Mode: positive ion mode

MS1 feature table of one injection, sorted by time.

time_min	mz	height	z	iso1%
3.33	712.010	1.2e4	-	-
3.33	952.409	1.1e4	3	116
3.33	712.151	9.8e3	-	-
3.33	766.927	9.0e3	-	-
3.33	779.980	6.7e3	-	-
3.33	996.609	6.1e3	-	-
3.33	940.400	4.6e3	-	-
3.33	689.015	4.2e3	3	108
3.33	861.265	4.1e3	-	-
3.33	772.882	4.1e3	-	-
3.33	848.166	3.8e3	-	-
3.33	944.061	3.6e3	3	88
3.34	705.473	1.6e4	-	-
3.34	627.312	1.2e4	1	32
3.34	712.085	1.2e4	-	-
3.34	712.227	8.0e3	-	-
3.34	333.133	7.2e3	-	-
3.34	772.696	5.1e3	-	-
3.34	830.926	4.7e3	-	-
3.34	620.800	3.9e3	2	63
3.34	605.966	3.6e3	-	-
3.34	953.073	4.2e3	-	-
3.35	240.150	2.0e4	-	-
3.35	940.072	1.6e4	-	-
3.35	738.394	8.3e3	-	-
3.35	738.140	7.4e3	2	53
3.35	952.964	7.4e3	-	-
3.35	555.256	5.5e3	-	-
3.35	660.134	3.5e3	-	-
3.36	678.850	1.2e4	2	74
3.36	370.504	9.2e3	3	61
3.36	849.965	4.7e3	-	-
3.36	940.519	3.5e3	-	-
3.36	563.765	1.1e4	2	64
3.36	703.271	3.9e3	-	-
3.37	639.028	1.6e4	3	97
3.37	942.396	1.1e4	2	91
3.37	594.547	4.8e3	-	-
3.37	675.332	3.9e3	3	89
3.37	641.244	6.8e3	3	90
